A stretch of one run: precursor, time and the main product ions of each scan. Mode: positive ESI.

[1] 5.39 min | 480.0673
| 307.0347 | 3 |
| 306.0327 | 30 |
| 305.0390 | 13 |
| 304.0355 | 100 |

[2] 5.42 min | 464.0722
| 291.0403 | 4 |
| 290.0376 | 34 |
| 289.0447 | 14 |
| 288.0405 | 100 |
| 113.0247 | 6 |
| 85.0300 | 5 |

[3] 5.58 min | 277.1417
| 277.1424 | 7 |
| 219.0571 | 51 |
| 202.0509 | 4 |
| 201.0464 | 100 |
| 173.0555 | 4 |
| 105.0721 | 7 |

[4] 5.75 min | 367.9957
| 367.9987 | 4 |
| 290.0382 | 47 |
| 289.0443 | 18 |
| 288.0409 | 100 |
| 287.0313 | 18 |
| 286.0242 | 10 |
| 260.0090 | 4 |
| 218.0377 | 6 |
| 202.0447 | 3 |
| 183.0646 | 3 |
| 135.1167 | 4 |

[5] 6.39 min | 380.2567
| 265.2738 | 21 |
| 264.2685 | 100 |
| 262.2531 | 5 |
| 171.0638 | 6 |
| 96.0818 | 6 |
| 93.0721 | 4 |
| 82.0657 | 6 |

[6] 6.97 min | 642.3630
| 606.3483 | 4 |
| 588.3212 | 3 |
| 559.3163 | 6 |
| 558.3164 | 31 |
| 540.3098 | 12 |
| 489.1523 | 5 |
| 340.2904 | 19 |
| 339.2901 | 100 |
| 276.0626 | 4 |
| 220.0325 | 5 |
| 206.1024 | 6 |
| 189.0955 | 3 |
| 188.0924 | 34 |
| 170.0820 | 9 |
| 152.0708 | 15 |
| 140.0693 | 6 |
| 135.0639 | 4 |
| 134.0606 | 4 |
| 122.0603 | 9 |

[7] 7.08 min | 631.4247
| 354.2039 | 14 |
| 353.2005 | 65 |
| 336.1935 | 18 |
| 335.1901 | 100 |
| 318.1818 | 7 |
| 317.1793 | 32 |

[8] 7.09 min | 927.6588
| 632.4287 | 11 |
| 631.4254 | 26 |
| 615.4221 | 3 |
| 614.4164 | 10 |
| 613.4135 | 26 |
| 597.4076 | 6 |
| 596.4068 | 23 |
| 595.4021 | 57 |
| 372.2152 | 3 |
| 371.2122 | 12 |
| 354.2035 | 16 |
| 353.2005 | 89 |
| 341.2071 | 6 |
| 337.1957 | 4 |
| 336.1930 | 20 |
| 335.1909 | 100 |
| 318.1830 | 6 |
| 317.1798 | 30 |

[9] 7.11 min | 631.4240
| 595.3985 | 4 |
| 354.2026 | 17 |
| 353.2008 | 74 |
| 336.1936 | 21 |
| 335.1895 | 100 |
| 318.1855 | 7 |
| 317.1797 | 33 |

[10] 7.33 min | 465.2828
| 465.2814 | 100 |
| 463.2516 | 4 |
| 341.1774 | 6 |
| 310.3141 | 10 |
| 293.3022 | 8 |
| 292.3014 | 13 |
| 287.2368 | 10 |
| 269.2259 | 7 |
| 245.2331 | 5 |
| 203.1808 | 8 |
| 175.1526 | 5 |
| 171.1169 | 10 |
| 161.0955 | 5 |
| 149.1305 | 4 |
| 149.0954 | 5 |
| 148.1252 | 4 |
| 145.1023 | 5 |
| 137.1304 | 5 |
| 135.1186 | 4 |
| 131.0857 | 10 |
| 119.0857 | 7 |
| 105.0694 | 5 |

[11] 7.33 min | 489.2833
| 489.2825 | 100 |
| 487.2254 | 5 |
| 438.2008 | 4 |
| 437.1884 | 7 |
| 420.1815 | 4 |
| 419.1738 | 11 |
| 377.2011 | 5 |
| 359.1899 | 19 |
| 342.1797 | 6 |
| 341.1795 | 23 |
| 224.0918 | 4 |
| 175.1487 | 5 |

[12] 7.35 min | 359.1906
| 359.1900 | 43 |
| 343.1956 | 9 |
| 342.1843 | 12 |
| 341.1802 | 100 |
| 265.0751 | 4 |
| 227.0597 | 7 |
| 209.0492 | 9 |
| 191.0387 | 6 |
| 163.0775 | 3 |
| 146.9969 | 5 |
| 143.0877 | 3 |
| 129.0691 | 4 |
| 105.0706 | 3 |
| 95.0858 | 4 |

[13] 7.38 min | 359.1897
| 359.1895 | 54 |
| 357.1669 | 4 |
| 343.1935 | 16 |
| 342.1822 | 17 |
| 341.1808 | 100 |
| 251.0591 | 4 |
| 229.0550 | 4 |
| 227.0589 | 7 |
| 225.1167 | 6 |
| 223.0623 | 4 |
| 209.0503 | 8 |
| 205.0192 | 4 |
| 191.0400 | 5 |
| 189.0212 | 4 |
| 183.0312 | 5 |
| 165.0207 | 4 |
| 163.0768 | 6 |
| 133.1036 | 4 |
| 128.9860 | 5 |
| 120.0885 | 4 |
| 104.9994 | 4 |
| 95.0846 | 4 |

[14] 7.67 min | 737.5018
| 737.5023 | 100 |
| 89.0608 | 1 |

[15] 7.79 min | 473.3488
| 473.3479 | 100 |
| 455.3566 | 3 |
| 419.3278 | 3 |
| 295.2086 | 3 |
| 231.2103 | 4 |
| 223.0984 | 3 |
| 205.1998 | 4 |
| 189.1304 | 3 |
| 171.1153 | 4 |
| 161.1331 | 3 |
| 149.1373 | 4 |
| 109.0985 | 3 |
| 95.0874 | 5 |
| 81.0690 | 5 |

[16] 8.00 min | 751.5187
| 751.5168 | 100 |
| 437.2035 | 2 |
| 360.8057 | 1 |

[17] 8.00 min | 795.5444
| 795.5452 | 100 |
| 437.2030 | 3 |

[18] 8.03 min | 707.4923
| 707.4908 | 100 |
| 707.3556 | 1 |

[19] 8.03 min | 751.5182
| 751.5179 | 100 |
| 425.2918 | 1 |

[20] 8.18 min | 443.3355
| 443.3344 | 100 |
| 441.3011 | 1 |
| 441.2403 | 13 |
| 390.3485 | 2 |
| 389.3404 | 10 |
| 353.2118 | 2 |
| 290.2564 | 2 |
| 233.2288 | 1 |
| 176.9915 | 3 |
| 125.0978 | 1 |
| 95.0850 | 1 |

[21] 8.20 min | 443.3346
| 443.3346 | 100 |
| 441.2367 | 13 |
| 389.3363 | 4 |
| 176.9924 | 4 |
| 137.0965 | 2 |
| 109.1046 | 2 |

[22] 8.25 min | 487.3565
| 487.3601 | 100 |
| 485.1122 | 79 |
| 119.0892 | 5 |

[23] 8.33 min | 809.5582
| 809.5576 | 100 |
| 190.0480 | 4 |

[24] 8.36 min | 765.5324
| 765.5358 | 100 |

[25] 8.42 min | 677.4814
| 677.4830 | 100 |
| 405.2275 | 1 |
| 373.2158 | 1 |
| 353.2643 | 3 |
| 350.2580 | 3 |
| 80.9507 | 2 |

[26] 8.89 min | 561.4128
| 561.4135 | 100 |
| 559.4099 | 15 |
| 559.1290 | 9 |
| 339.2497 | 5 |
| 337.2316 | 4 |
| 281.1739 | 4 |

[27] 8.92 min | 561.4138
| 561.4134 | 45 |
| 559.3993 | 7 |
| 559.1302 | 100 |
| 339.2496 | 6 |
| 337.2353 | 4 |

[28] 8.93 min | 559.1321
| 559.1318 | 100 |
| 557.3811 | 2 |
| 358.0694 | 1 |
| 357.0722 | 5 |
| 356.0704 | 3 |
| 355.0731 | 4 |
| 346.7904 | 1 |
| 339.2526 | 4 |
| 302.0657 | 1 |
| 301.0651 | 3 |
| 288.0065 | 2 |
| 286.0078 | 2 |
| 285.0141 | 1 |
| 282.0541 | 2 |
| 281.1717 | 2 |
| 267.0003 | 2 |
| 227.0398 | 3 |
| 226.0464 | 2 |
| 225.0541 | 3 |
| 224.0639 | 2 |
| 223.0641 | 3 |
| 207.0322 | 1 |

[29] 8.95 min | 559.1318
| 559.1317 | 100 |
| 557.3760 | 2 |
| 358.0656 | 3 |
| 357.0706 | 7 |
| 339.2506 | 4 |
| 301.0619 | 3 |
| 299.0605 | 3 |
| 287.0077 | 2 |
| 285.0113 | 2 |
| 226.0691 | 2 |
| 225.0445 | 4 |
| 224.0646 | 3 |
| 223.0594 | 4 |
| 184.8899 | 3 |
| 82.9440 | 3 |
| 73.0463 | 2 |

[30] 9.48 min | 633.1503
| 633.1494 | 100 |
| 373.1100 | 3 |
| 359.0272 | 4 |
| 358.0648 | 4 |
| 357.0689 | 14 |
| 356.0725 | 7 |
| 355.0724 | 4 |
| 301.0618 | 3 |
| 300.0637 | 3 |
| 299.0649 | 3 |
| 288.0135 | 2 |
| 287.0066 | 3 |
| 286.0106 | 2 |
| 283.0513 | 2 |
| 227.0427 | 3 |
| 225.0587 | 5 |
| 224.0671 | 3 |
| 223.0649 | 4 |
| 167.0560 | 2 |

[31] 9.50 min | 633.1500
| 633.1494 | 100 |
| 373.1001 | 3 |
| 372.1035 | 1 |
| 361.0287 | 3 |
| 359.0293 | 2 |
| 358.0690 | 5 |
| 357.0689 | 10 |
| 356.0700 | 3 |
| 355.0730 | 5 |
| 301.0611 | 3 |
| 300.0624 | 2 |
| 299.0612 | 3 |
| 297.0800 | 1 |
| 287.0089 | 2 |
| 286.0100 | 3 |
| 285.0105 | 4 |
| 283.0508 | 3 |
| 227.0389 | 2 |
| 226.0426 | 2 |
| 225.0589 | 5 |
| 224.0635 | 2 |
| 223.0637 | 5 |

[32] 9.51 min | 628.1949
| 429.0875 | 13 |
| 373.0925 | 9 |
| 372.1040 | 11 |
| 371.1008 | 22 |
| 359.0283 | 26 |
| 357.0683 | 28 |
| 356.0711 | 43 |
| 355.0694 | 100 |
| 341.0195 | 10 |
| 301.0613 | 9 |
| 300.0634 | 13 |
| 299.0614 | 53 |
| 286.0117 | 8 |
| 285.0108 | 48 |
| 281.0518 | 16 |
| 266.9989 | 12 |
| 225.0440 | 25 |
| 224.0656 | 13 |
| 223.0637 | 66 |
| 167.0565 | 13 |
| 149.0466 | 8 |
| 73.0473 | 12 |

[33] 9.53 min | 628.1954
| 625.0419 | 7 |
| 429.0872 | 11 |
| 372.1043 | 7 |
| 371.1018 | 20 |
| 361.0154 | 6 |
| 359.0282 | 20 |
| 357.0665 | 17 |
| 356.0685 | 43 |
| 355.0691 | 100 |
| 341.0180 | 16 |
| 300.0645 | 15 |
| 299.0627 | 49 |
| 297.0857 | 7 |
| 286.0078 | 13 |
| 285.0092 | 44 |
| 281.0521 | 16 |
| 267.0013 | 23 |
| 225.0438 | 33 |
| 224.0658 | 14 |
| 223.0641 | 79 |
| 167.0562 | 14 |
| 149.0458 | 11 |

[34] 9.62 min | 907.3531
| 907.3502 | 100 |
| 886.3723 | 1 |
| 739.3694 | 1 |
| 603.5284 | 2 |
| 565.3896 | 1 |

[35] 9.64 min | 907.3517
| 907.3470 | 100 |
| 739.4130 | 3 |
| 603.5343 | 7 |
| 575.4288 | 3 |
| 137.0589 | 3 |

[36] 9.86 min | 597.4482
| 597.4481 | 100 |
| 561.4844 | 4 |
| 435.3424 | 4 |
| 405.3714 | 5 |
| 321.2800 | 4 |
| 293.2482 | 4 |
| 285.8112 | 6 |
| 284.8149 | 6 |
| 281.2484 | 7 |
| 279.2314 | 4 |
| 263.2357 | 7 |
| 195.0004 | 4 |
| 185.1222 | 4 |
| 161.1354 | 6 |
| 139.1113 | 11 |
| 135.1154 | 6 |
| 125.0979 | 11 |
| 109.1023 | 13 |
| 95.0878 | 5 |

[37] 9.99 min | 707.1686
| 707.1695 | 100 |
| 431.0840 | 2 |
| 373.0942 | 3 |
| 371.1014 | 2 |
| 361.0257 | 4 |
| 360.0309 | 4 |
| 359.0268 | 3 |
| 358.0669 | 3 |
| 357.0667 | 9 |
| 356.0729 | 4 |
| 355.0705 | 6 |
| 343.0191 | 2 |
| 301.0597 | 3 |
| 300.0627 | 2 |
| 299.0615 | 3 |
| 287.0044 | 2 |
| 285.0098 | 3 |
| 227.0417 | 1 |
| 225.0580 | 3 |
| 224.0634 | 2 |
| 223.0648 | 4 |
| 149.0474 | 2 |

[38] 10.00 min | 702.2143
| 445.1203 | 7 |
| 430.0907 | 8 |
| 429.0878 | 24 |
| 372.1037 | 9 |
| 371.1023 | 23 |
| 361.0279 | 8 |
| 360.0296 | 15 |
| 359.0301 | 36 |
| 357.0691 | 13 |
| 356.0724 | 33 |
| 355.0708 | 100 |
| 341.0190 | 13 |
| 300.0629 | 11 |
| 299.0624 | 41 |
| 297.0834 | 11 |
| 285.0099 | 23 |
| 281.0513 | 15 |
| 267.0007 | 8 |
| 225.0446 | 18 |
| 224.0646 | 11 |
| 223.0643 | 32 |
| 149.0457 | 8 |

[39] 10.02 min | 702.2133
| 430.0885 | 10 |
| 429.0874 | 23 |
| 372.0991 | 11 |
| 371.1027 | 23 |
| 360.0302 | 13 |
| 359.0283 | 40 |
| 357.0714 | 21 |
| 356.0705 | 37 |
| 355.0716 | 100 |
| 341.0175 | 10 |
| 300.0609 | 16 |
| 299.0635 | 49 |
| 297.0856 | 9 |
| 285.0096 | 37 |
| 281.0517 | 18 |
| 266.9997 | 10 |
| 225.0437 | 18 |
| 224.0622 | 13 |
| 223.0639 | 39 |
| 167.0549 | 16 |
| 149.0457 | 9 |
| 73.0475 | 14 |

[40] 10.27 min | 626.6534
| 625.0383 | 13 |
| 624.0353 | 100 |
| 623.0311 | 92 |
| 622.0290 | 5 |
| 560.0211 | 4 |
| 559.0187 | 5 |
| 558.0179 | 4 |
| 542.0115 | 14 |
| 541.0093 | 19 |
| 479.9917 | 5 |
| 478.9921 | 6 |
| 477.9855 | 3 |
| 476.9935 | 6 |
| 475.9917 | 4 |
| 413.9792 | 5 |
| 394.9741 | 4 |
| 355.0729 | 5 |
| 353.9549 | 4 |
| 285.0114 | 4 |
| 267.9448 | 4 |
| 190.9009 | 6 |
| 184.8914 | 4 |

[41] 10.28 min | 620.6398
| 558.0169 | 32 |
| 541.0068 | 11 |
| 540.0063 | 100 |
| 478.9885 | 5 |
| 477.9883 | 39 |
| 475.9939 | 19 |
| 457.9835 | 6 |
| 455.9872 | 18 |
| 415.9730 | 11 |
| 413.9765 | 11 |
| 393.9714 | 19 |
| 391.9734 | 3 |
| 373.9638 | 4 |
| 353.9558 | 4 |
| 352.9453 | 3 |
| 351.9590 | 6 |
| 333.9492 | 3 |
| 331.9542 | 10 |
| 291.9406 | 4 |
| 289.9440 | 5 |
| 287.9483 | 4 |
| 125.9917 | 4 |

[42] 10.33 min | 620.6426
| 559.0207 | 4 |
| 558.0170 | 34 |
| 541.0079 | 12 |
| 540.0062 | 100 |
| 478.9930 | 5 |
| 477.9898 | 41 |
| 475.9945 | 22 |
| 457.9839 | 6 |
| 455.9891 | 21 |
| 415.9751 | 14 |
| 413.9777 | 15 |
| 393.9706 | 21 |
| 373.9657 | 3 |
| 353.9590 | 5 |
| 351.9594 | 8 |
| 331.9550 | 10 |
| 290.9274 | 3 |
| 289.9443 | 5 |
| 287.9496 | 4 |
| 269.9386 | 3 |
| 125.9924 | 4 |

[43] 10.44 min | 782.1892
| 782.1884 | 100 |
| 619.5156 | 2 |
| 447.1139 | 3 |
| 431.0914 | 3 |
| 374.1014 | 3 |
| 373.1026 | 3 |
| 372.1061 | 4 |
| 362.0245 | 4 |
| 361.0343 | 3 |
| 359.0309 | 2 |
| 358.0680 | 4 |
| 357.0677 | 8 |
| 356.0664 | 7 |
| 355.0742 | 6 |
| 302.0645 | 2 |
| 301.0625 | 5 |
| 300.0656 | 4 |
| 299.0647 | 3 |
| 297.0858 | 3 |
| 285.0070 | 4 |
| 224.0597 | 3 |
| 223.0657 | 2 |

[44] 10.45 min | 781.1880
| 781.1853 | 100 |
| 431.0881 | 3 |
| 430.0855 | 3 |
| 373.0993 | 6 |
| 372.1005 | 3 |
| 371.1032 | 5 |
| 361.0305 | 7 |
| 360.0288 | 5 |
| 359.0652 | 3 |
| 359.0280 | 4 |
| 358.0683 | 5 |
| 357.0694 | 14 |
| 356.0719 | 11 |
| 355.0692 | 14 |
| 300.0644 | 5 |
| 299.0631 | 9 |
| 287.0087 | 3 |
| 286.0127 | 3 |
| 285.0093 | 6 |
| 281.0495 | 4 |
| 225.0452 | 4 |
| 223.0629 | 6 |

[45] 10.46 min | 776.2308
| 430.0908 | 10 |
| 429.0882 | 22 |
| 373.0965 | 7 |
| 372.1017 | 11 |
| 371.1018 | 31 |
| 361.0299 | 6 |
| 360.0300 | 12 |
| 359.0282 | 38 |
| 357.0686 | 16 |
| 356.0704 | 29 |
| 355.0706 | 100 |
| 341.0179 | 12 |
| 300.0620 | 14 |
| 299.0627 | 42 |
| 297.0833 | 14 |
| 285.0105 | 20 |
| 281.0505 | 16 |
| 225.0440 | 12 |
| 224.0657 | 6 |
| 223.0641 | 34 |
| 167.0573 | 6 |
| 149.0444 | 6 |

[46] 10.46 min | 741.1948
| 503.1116 | 10 |
| 429.0863 | 12 |
| 417.0391 | 10 |
| 416.0376 | 12 |
| 415.0364 | 29 |
| 360.0319 | 15 |
| 359.0289 | 47 |
| 355.0739 | 21 |
| 344.9747 | 20 |
| 341.0166 | 39 |
| 301.0612 | 18 |
| 300.0629 | 19 |
| 299.0620 | 100 |
| 285.0121 | 9 |
| 281.0508 | 32 |
| 240.0948 | 12 |
| 239.0960 | 22 |
| 225.0444 | 21 |
| 221.0867 | 16 |
| 167.0554 | 36 |
| 149.0449 | 36 |
| 73.0490 | 10 |

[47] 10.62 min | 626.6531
| 625.0375 | 10 |
| 624.0339 | 88 |
| 623.0320 | 100 |
| 622.0317 | 7 |
| 560.0226 | 5 |
| 559.0203 | 5 |
| 542.0168 | 6 |
| 541.0073 | 15 |
| 540.0129 | 6 |
| 478.9882 | 5 |
| 477.9919 | 8 |
| 476.9916 | 6 |
| 416.9724 | 3 |
| 395.9726 | 5 |
| 394.9789 | 4 |
| 355.0673 | 6 |
| 351.9569 | 4 |
| 333.9560 | 4 |
| 331.9472 | 5 |
| 329.9576 | 3 |
| 223.0634 | 5 |
| 190.9032 | 5 |

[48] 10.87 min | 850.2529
| 445.1178 | 12 |
| 431.0871 | 7 |
| 430.0887 | 10 |
| 429.0881 | 23 |
| 415.0413 | 5 |
| 373.0947 | 10 |
| 372.1027 | 12 |
| 371.1022 | 38 |
| 360.0275 | 9 |
| 359.0303 | 32 |
| 357.0704 | 19 |
| 356.0707 | 31 |
| 355.0703 | 100 |
| 341.0172 | 10 |
| 300.0638 | 8 |
| 299.0633 | 27 |
| 297.0807 | 8 |
| 285.0108 | 17 |
| 281.0520 | 12 |
| 225.0443 | 7 |
| 223.0641 | 21 |
| 167.0557 | 5 |

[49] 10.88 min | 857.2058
| 857.2032 | 68 |
| 855.2080 | 100 |
| 431.0874 | 8 |
| 430.0900 | 6 |
| 373.1003 | 9 |
| 371.1035 | 5 |
| 362.0291 | 7 |
| 361.0271 | 8 |
| 359.0663 | 12 |
| 359.0273 | 6 |
| 358.0692 | 14 |
| 357.0667 | 28 |
| 356.0703 | 19 |
| 355.0678 | 12 |
| 343.0175 | 6 |
| 301.0603 | 13 |
| 300.0670 | 6 |
| 299.0646 | 10 |
| 285.0123 | 7 |
| 224.0627 | 7 |
| 223.0649 | 7 |
| 190.9039 | 6 |

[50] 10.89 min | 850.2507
| 445.1197 | 10 |
| 431.0899 | 7 |
| 430.0901 | 8 |
| 429.0886 | 21 |
| 373.0942 | 8 |
| 372.1019 | 12 |
| 371.1018 | 38 |
| 360.0304 | 11 |
| 359.0291 | 33 |
| 357.0680 | 20 |
| 356.0710 | 34 |
| 355.0709 | 100 |
| 341.0184 | 10 |
| 300.0625 | 8 |
| 299.0625 | 34 |
| 297.0840 | 8 |
| 285.0101 | 15 |
| 281.0515 | 10 |
| 225.0443 | 7 |
| 223.0647 | 22 |
| 167.0559 | 6 |
| 149.0455 | 6 |

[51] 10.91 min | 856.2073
| 856.2074 | 100 |
| 431.0850 | 11 |
| 430.0887 | 12 |
| 374.0959 | 11 |
| 373.0968 | 18 |
| 372.1028 | 18 |
| 371.0984 | 14 |
| 361.0262 | 19 |
| 360.0270 | 15 |
| 359.0658 | 17 |
| 359.0305 | 18 |
| 358.0658 | 26 |
| 357.0686 | 71 |
| 356.0696 | 48 |
| 355.0693 | 56 |
| 301.0583 | 20 |
| 300.0625 | 14 |
| 299.0613 | 25 |
| 287.0098 | 13 |
| 285.0094 | 21 |
| 281.0519 | 11 |
| 223.0654 | 16 |

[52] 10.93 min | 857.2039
| 857.2026 | 52 |
| 855.4839 | 5 |
| 855.2076 | 100 |
| 855.1326 | 6 |
| 448.1173 | 5 |
| 431.0829 | 7 |
| 430.0967 | 6 |
| 429.0934 | 6 |
| 373.0977 | 14 |
| 362.0265 | 6 |
| 361.0234 | 5 |
| 360.0254 | 6 |
| 359.0662 | 14 |
| 358.0664 | 9 |
| 357.0668 | 16 |
| 356.0670 | 16 |
| 355.0745 | 14 |
| 302.0635 | 7 |
| 301.0635 | 11 |
| 299.0591 | 8 |
| 225.0600 | 7 |
| 223.0667 | 11 |

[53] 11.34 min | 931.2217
| 931.2212 | 95 |
| 929.2233 | 100 |
| 432.0896 | 11 |
| 431.0878 | 18 |
| 429.0879 | 9 |
| 373.1006 | 25 |
| 372.1035 | 17 |
| 371.1012 | 23 |
| 362.0261 | 12 |
| 361.0253 | 17 |
| 360.0335 | 10 |
| 359.0667 | 17 |
| 359.0324 | 11 |
| 358.0721 | 26 |
| 357.0712 | 55 |
| 356.0720 | 26 |
| 355.0714 | 26 |
| 301.0578 | 18 |
| 299.0609 | 13 |
| 297.0863 | 10 |
| 285.0123 | 18 |
| 223.0612 | 14 |

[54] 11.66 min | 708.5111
| 665.4401 | 5 |
| 664.4578 | 44 |
| 663.4542 | 73 |
| 609.3989 | 9 |
| 608.3931 | 37 |
| 607.3915 | 100 |
| 553.3351 | 9 |
| 552.3330 | 30 |
| 551.3278 | 86 |
| 496.2694 | 29 |
| 495.2685 | 77 |
| 439.2026 | 12 |
| 379.1689 | 5 |
| 267.1276 | 4 |

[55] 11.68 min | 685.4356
| 685.4348 | 100 |

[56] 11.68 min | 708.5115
| 665.4569 | 14 |
| 664.4594 | 35 |
| 663.4543 | 83 |
| 609.3986 | 8 |
| 608.3919 | 43 |
| 607.3906 | 91 |
| 553.3358 | 7 |
| 552.3328 | 39 |
| 551.3275 | 100 |
| 496.2724 | 29 |
| 495.2665 | 83 |
| 439.2056 | 12 |
| 383.1434 | 4 |

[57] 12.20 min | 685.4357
| 685.4357 | 100 |
| 683.6195 | 5 |
| 445.0304 | 4 |
| 359.0268 | 4 |
| 311.1477 | 6 |
| 270.9734 | 4 |
| 226.9509 | 6 |
| 216.9212 | 8 |
| 205.0456 | 6 |
| 176.0661 | 5 |
| 132.9880 | 4 |

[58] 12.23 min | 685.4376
| 685.4357 | 100 |
| 683.4476 | 7 |
| 359.0279 | 5 |
| 204.0596 | 6 |
| 189.0506 | 6 |

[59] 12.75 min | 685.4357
| 685.4344 | 100 |
| 237.1124 | 6 |
| 159.0415 | 4 |
| 158.9634 | 14 |
| 156.9871 | 4 |
| 137.0569 | 4 |

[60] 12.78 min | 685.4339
| 685.4351 | 100 |
| 305.1435 | 4 |
| 266.9832 | 4 |
| 243.0206 | 5 |
| 226.9525 | 16 |
| 216.9234 | 9 |
| 211.0923 | 4 |
| 197.0804 | 5 |
| 184.9798 | 4 |
| 158.9648 | 17 |
| 156.9898 | 6 |
| 107.9685 | 5 |
| 90.9767 | 11 |
| 64.9792 | 6 |

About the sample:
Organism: Homo sapiens
MS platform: maXis
Material: blood plasma
Clinical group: HIV+, Lifetime MDD
Mdd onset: Before HIV
Data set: HNRC Plasma Samples - HIV+ and Control Patients - U19
Keywords: U19, HIV, Depression, Human, Plasma, HNRC
MassIVE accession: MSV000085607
